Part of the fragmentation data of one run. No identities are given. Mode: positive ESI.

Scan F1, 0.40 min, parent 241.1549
#1 112.077(2)
#2 114.067(9)
#3 119.073(2)
#4 126.073(2)
#5 127.050(3)
#6 140.038(2)
#7 145.053(3)
#8 151.041(2)
#9 152.070(3)
#10 160.072(2)
#11 163.058(3)
#12 174.988(2)
#13 194.889(2)
#14 196.094(2)
#15 197.088(3)
#16 198.117(3)
#17 211.014(2)
#18 222.086(5)
#19 222.117(3)
#20 223.065(3)
#21 232.105(2)
#22 241.154(100)

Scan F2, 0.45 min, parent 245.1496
#1 111.043(4)
#2 116.070(6)
#3 129.103(3)
#4 132.055(2)
#5 137.045(2)
#6 140.072(3)
#7 142.086(2)
#8 152.063(2)
#9 158.082(3)
#10 165.008(3)
#11 166.046(2)
#12 167.080(2)
#13 168.090(3)
#14 174.989(4)
#15 193.003(3)
#16 198.105(2)
#17 202.077(2)
#18 219.102(3)
#19 221.983(3)
#20 229.114(3)
#21 233.104(2)
#22 245.149(100)

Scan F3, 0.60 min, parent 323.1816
#1 120.081(8)
#2 127.087(72)
#3 146.060(23)
#4 149.059(10)
#5 150.055(17)
#6 174.061(10)
#7 176.068(16)
#8 189.020(9)
#9 219.069(11)
#10 236.299(8)
#11 238.156(35)
#12 239.159(15)
#13 258.101(11)
#14 264.096(13)
#15 264.133(77)
#16 265.129(14)
#17 273.095(9)
#18 305.134(8)
#19 306.118(8)
#20 321.069(12)
#21 321.136(9)
#22 323.181(100)

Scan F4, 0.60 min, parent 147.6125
#1 75.090(6)
#2 77.039(5)
#3 84.042(8)
#4 100.079(9)
#5 107.049(100)
#6 108.054(5)
#7 112.109(6)
#8 113.114(5)
#9 120.075(7)
#10 121.069(9)
#11 124.096(5)
#12 129.136(12)
#13 130.052(13)
#14 130.084(4)
#15 130.140(6)
#16 139.097(17)

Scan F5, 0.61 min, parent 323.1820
#1 86.038(9)
#2 114.063(13)
#3 127.086(86)
#4 128.092(10)
#5 146.055(24)
#6 150.056(37)
#7 170.032(10)
#8 176.068(26)
#9 218.181(9)
#10 219.077(21)
#11 238.159(23)
#12 242.084(14)
#13 264.136(75)
#14 265.137(10)
#15 270.152(9)
#16 275.973(10)
#17 303.096(14)
#18 305.089(9)
#19 305.106(11)
#20 321.066(33)
#21 321.142(39)
#22 323.182(100)

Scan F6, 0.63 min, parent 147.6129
#1 76.071(7)
#2 84.082(6)
#3 100.073(5)
#4 102.056(10)
#5 107.049(100)
#6 108.052(4)
#7 112.110(24)
#8 117.058(4)
#9 121.026(4)
#10 121.068(16)
#11 126.080(4)
#12 129.071(4)
#13 129.137(10)
#14 129.904(6)
#15 130.044(8)
#16 130.087(6)
#17 130.136(4)
#18 137.018(4)
#19 139.100(44)
#20 142.017(6)
#21 145.889(4)

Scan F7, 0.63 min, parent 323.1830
#1 85.026(9)
#2 127.086(64)
#3 146.060(33)
#4 150.061(13)
#5 162.082(9)
#6 166.094(14)
#7 205.072(10)
#8 217.062(10)
#9 219.078(16)
#10 238.157(36)
#11 246.994(14)
#12 256.017(11)
#13 258.071(12)
#14 264.134(87)
#15 265.132(14)
#16 285.066(10)
#17 304.119(12)
#18 306.144(12)
#19 321.072(48)
#20 321.130(16)
#21 321.181(11)
#22 323.179(100)

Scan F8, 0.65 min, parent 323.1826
#1 127.045(23)
#2 127.087(100)
#3 128.095(13)
#4 146.061(77)
#5 147.062(13)
#6 150.055(23)
#7 170.033(23)
#8 178.073(14)
#9 195.057(17)
#10 213.067(16)
#11 216.072(18)
#12 219.079(17)
#13 220.113(14)
#14 238.156(16)
#15 250.083(17)
#16 264.133(81)
#17 279.086(20)
#18 303.103(17)
#19 305.118(14)
#20 312.062(37)
#21 321.066(27)
#22 321.131(37)

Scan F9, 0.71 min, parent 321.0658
#1 97.028(14)
#2 129.101(16)
#3 133.049(29)
#4 139.036(17)
#5 140.033(21)
#6 144.100(17)
#7 146.057(70)
#8 152.022(14)
#9 156.076(15)
#10 170.033(26)
#11 178.069(18)
#12 205.124(21)
#13 212.038(14)
#14 218.051(18)
#15 223.277(15)
#16 224.079(19)
#17 227.041(15)
#18 247.135(24)
#19 277.098(19)
#20 301.026(15)
#21 312.064(64)
#22 321.068(100)

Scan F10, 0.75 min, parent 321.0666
#1 139.005(20)
#2 140.017(14)
#3 144.099(14)
#4 146.059(39)
#5 158.996(14)
#6 161.029(22)
#7 162.016(11)
#8 163.025(10)
#9 167.007(10)
#10 175.024(16)
#11 186.022(12)
#12 195.029(10)
#13 213.003(10)
#14 220.119(14)
#15 227.049(54)
#16 246.029(13)
#17 259.074(12)
#18 276.171(14)
#19 303.151(14)
#20 312.061(27)
#21 319.131(11)
#22 321.067(100)

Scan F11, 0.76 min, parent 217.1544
#1 98.023(20)
#2 100.050(27)
#3 100.081(35)
#4 102.060(36)
#5 111.053(24)
#6 119.037(38)
#7 120.082(17)
#8 131.039(18)
#9 131.118(30)
#10 132.101(23)
#11 170.091(19)
#12 170.115(28)
#13 173.087(29)
#14 173.129(20)
#15 176.075(33)
#16 189.032(15)
#17 191.034(25)
#18 192.981(24)
#19 198.042(15)
#20 200.122(19)
#21 201.125(23)
#22 217.151(100)

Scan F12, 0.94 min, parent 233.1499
#1 97.049(16)
#2 100.968(11)
#3 113.965(11)
#4 122.974(15)
#5 126.061(22)
#6 132.098(16)
#7 134.080(15)
#8 136.086(17)
#9 137.059(36)
#10 165.984(12)
#11 166.033(17)
#12 169.134(13)
#13 173.074(17)
#14 187.143(21)
#15 201.110(15)
#16 202.094(12)
#17 214.130(14)
#18 216.096(11)
#19 217.053(12)
#20 220.078(13)
#21 221.124(15)
#22 233.153(100)

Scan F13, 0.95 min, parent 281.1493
#1 86.098(13)
#2 131.063(13)
#3 134.059(23)
#4 137.049(26)
#5 150.079(50)
#6 158.097(14)
#7 161.072(12)
#8 162.056(20)
#9 168.070(14)
#10 168.095(12)
#11 173.118(13)
#12 176.069(13)
#13 200.072(15)
#14 214.028(13)
#15 225.043(13)
#16 234.128(13)
#17 239.127(13)
#18 262.151(16)
#19 264.116(27)
#20 266.118(16)
#21 279.094(14)
#22 281.151(100)

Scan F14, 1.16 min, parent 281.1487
#1 75.065(37)
#2 84.083(37)
#3 113.952(33)
#4 120.079(54)
#5 132.084(40)
#6 135.051(47)
#7 170.980(40)
#8 177.053(35)
#9 179.059(35)
#10 182.080(64)
#11 183.080(35)
#12 191.088(40)
#13 192.086(33)
#14 202.066(37)
#15 214.016(51)
#16 235.146(100)
#17 257.141(41)
#18 259.088(34)
#19 262.129(48)
#20 265.129(37)
#21 271.115(40)
#22 279.171(42)

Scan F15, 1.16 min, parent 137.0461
#1 114.966(5)
#2 137.046(100)

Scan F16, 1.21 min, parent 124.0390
#1 80.047(7)
#2 124.039(100)

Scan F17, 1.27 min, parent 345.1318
#1 84.081(7)
#2 97.040(6)
#3 116.071(7)
#4 136.074(7)
#5 144.069(7)
#6 191.077(9)
#7 192.073(9)
#8 197.093(6)
#9 200.141(7)
#10 211.107(9)
#11 213.156(13)
#12 229.115(11)
#13 279.036(6)
#14 299.130(9)
#15 301.142(6)
#16 316.136(10)
#17 326.669(7)
#18 327.123(10)
#19 330.164(8)
#20 343.141(9)
#21 343.174(13)
#22 345.130(100)

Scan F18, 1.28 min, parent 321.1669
#1 99.095(20)
#2 116.074(20)
#3 128.071(19)
#4 148.080(11)
#5 151.089(14)
#6 164.072(22)
#7 171.080(12)
#8 171.119(20)
#9 210.076(11)
#10 215.145(16)
#11 219.121(12)
#12 223.114(13)
#13 227.051(14)
#14 236.140(100)
#15 237.144(16)
#16 248.068(11)
#17 251.134(12)
#18 262.116(25)
#19 267.142(16)
#20 304.126(13)
#21 319.139(16)
#22 321.166(57)

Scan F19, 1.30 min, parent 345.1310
#1 81.033(13)
#2 84.043(15)
#3 86.095(15)
#4 134.060(12)
#5 136.039(11)
#6 148.054(14)
#7 157.044(10)
#8 160.071(12)
#9 163.079(10)
#10 183.074(16)
#11 199.073(12)
#12 201.131(10)
#13 214.119(26)
#14 215.132(19)
#15 259.124(20)
#16 272.135(12)
#17 312.901(10)
#18 327.122(19)
#19 328.146(12)
#20 343.140(25)
#21 343.195(13)
#22 345.131(100)

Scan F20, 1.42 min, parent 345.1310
#1 84.081(7)
#2 102.054(5)
#3 160.065(4)
#4 166.066(4)
#5 196.064(4)
#6 210.116(4)
#7 212.076(4)
#8 213.087(5)
#9 228.141(4)
#10 248.074(6)
#11 255.173(5)
#12 264.106(4)
#13 270.177(5)
#14 301.136(4)
#15 325.150(4)
#16 326.094(4)
#17 326.167(4)
#18 327.122(7)
#19 327.677(6)
#20 343.138(4)
#21 343.195(10)
#22 345.130(100)

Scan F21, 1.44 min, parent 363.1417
#1 86.035(29)
#2 86.096(25)
#3 130.049(13)
#4 156.075(13)
#5 203.066(17)
#6 205.100(14)
#7 207.089(20)
#8 231.062(24)
#9 235.083(16)
#10 249.131(14)
#11 258.115(14)
#12 260.103(21)
#13 264.138(14)
#14 278.112(66)
#15 286.115(14)
#16 304.096(71)
#17 314.212(14)
#18 344.143(16)
#19 345.121(13)
#20 345.188(12)
#21 361.182(26)
#22 363.138(100)

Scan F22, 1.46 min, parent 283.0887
#1 120.083(4)
#2 122.061(3)
#3 124.113(3)
#4 125.133(6)
#5 130.085(3)
#6 136.061(100)
#7 137.059(3)
#8 166.086(4)
#9 178.088(3)
#10 200.067(4)
#11 222.155(4)
#12 237.122(3)
#13 249.090(12)
#14 260.786(4)
#15 261.006(3)
#16 265.111(5)
#17 266.098(7)
#18 267.102(6)
#19 271.137(3)
#20 281.073(5)
#21 281.145(7)
#22 283.091(8)

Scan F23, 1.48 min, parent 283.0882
#1 84.047(7)
#2 84.085(8)
#3 124.029(6)
#4 130.075(7)
#5 130.092(10)
#6 136.061(100)
#7 154.053(6)
#8 166.054(9)
#9 166.086(13)
#10 195.114(9)
#11 207.149(10)
#12 222.075(6)
#13 242.090(8)
#14 249.086(10)
#15 261.857(6)
#16 263.133(7)
#17 265.112(11)
#18 267.099(10)
#19 270.088(8)
#20 275.798(7)
#21 281.120(9)
#22 281.147(9)

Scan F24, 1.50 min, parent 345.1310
#1 86.097(13)
#2 102.054(6)
#3 110.073(6)
#4 128.068(11)
#5 136.073(8)
#6 148.078(7)
#7 150.061(7)
#8 169.094(8)
#9 195.075(8)
#10 211.108(8)
#11 216.088(7)
#12 231.083(7)
#13 257.104(7)
#14 258.145(7)
#15 259.119(13)
#16 285.117(8)
#17 302.126(13)
#18 326.129(8)
#19 327.092(7)
#20 343.079(7)
#21 343.196(11)
#22 345.130(100)

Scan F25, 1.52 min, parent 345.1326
#1 84.045(5)
#2 86.094(7)
#3 136.076(6)
#4 147.111(5)
#5 151.064(6)
#6 181.042(5)
#7 182.041(4)
#8 189.084(5)
#9 230.095(5)
#10 236.090(4)
#11 242.097(6)
#12 259.113(9)
#13 263.180(5)
#14 302.124(12)
#15 326.131(5)
#16 327.116(13)
#17 328.118(6)
#18 336.776(4)
#19 343.112(6)
#20 343.151(8)
#21 343.201(8)
#22 345.130(100)

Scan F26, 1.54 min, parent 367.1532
#1 110.067(24)
#2 116.069(25)
#3 120.080(26)
#4 137.066(21)
#5 157.056(20)
#6 159.112(26)
#7 163.079(27)
#8 164.109(20)
#9 165.077(23)
#10 170.070(26)
#11 182.095(20)
#12 186.075(21)
#13 188.071(63)
#14 235.085(36)
#15 265.129(21)
#16 331.122(21)
#17 349.179(23)
#18 358.167(21)
#19 365.141(34)
#20 365.181(47)
#21 365.221(22)
#22 367.149(100)

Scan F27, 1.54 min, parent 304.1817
#1 86.096(63)
#2 100.078(100)
#3 115.072(52)
#4 116.074(77)
#5 120.082(80)
#6 129.102(98)
#7 146.082(56)
#8 147.113(49)
#9 150.063(50)
#10 159.093(62)
#11 168.078(87)
#12 185.163(69)
#13 186.076(68)
#14 187.111(60)
#15 216.088(70)
#16 233.154(49)
#17 245.131(53)
#18 273.121(52)
#19 286.145(53)
#20 302.095(57)
#21 302.165(56)
#22 302.212(98)

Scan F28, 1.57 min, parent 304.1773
#1 84.081(53)
#2 86.061(39)
#3 86.097(100)
#4 110.070(41)
#5 136.072(41)
#6 145.095(60)
#7 159.114(40)
#8 173.096(90)
#9 185.166(42)
#10 189.132(55)
#11 193.085(52)
#12 195.127(62)
#13 203.069(40)
#14 204.123(41)
#15 213.161(70)
#16 215.137(41)
#17 217.139(48)
#18 239.065(39)
#19 245.128(62)
#20 280.144(45)
#21 302.126(41)
#22 302.157(78)

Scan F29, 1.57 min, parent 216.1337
#1 84.081(11)
#2 98.093(11)
#3 100.044(10)
#4 126.092(10)
#5 130.061(24)
#6 151.039(16)
#7 154.123(14)
#8 156.066(11)
#9 164.073(11)
#10 170.070(12)
#11 174.127(11)
#12 186.014(11)
#13 189.079(15)
#14 190.165(11)
#15 192.112(17)
#16 193.101(13)
#17 194.120(15)
#18 197.112(11)
#19 198.103(10)
#20 200.093(13)
#21 207.158(11)
#22 216.133(100)

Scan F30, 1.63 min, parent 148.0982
#1 80.995(3)
#2 83.913(3)
#3 84.044(3)
#4 98.035(5)
#5 98.058(3)
#6 105.030(2)
#7 106.968(4)
#8 107.050(2)
#9 108.084(3)
#10 113.038(2)
#11 113.059(20)
#12 114.066(2)
#13 119.049(2)
#14 126.066(9)
#15 130.085(2)
#16 131.933(2)
#17 140.057(1)
#18 140.081(35)
#19 141.086(3)
#20 146.168(4)
#21 148.098(100)

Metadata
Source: Mus musculus
Instrument: maXis
Preparation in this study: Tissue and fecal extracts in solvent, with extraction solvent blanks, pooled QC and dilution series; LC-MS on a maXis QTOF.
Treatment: Streptococcus with PIC
Material: cecum
Data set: CalTech murine model autism study
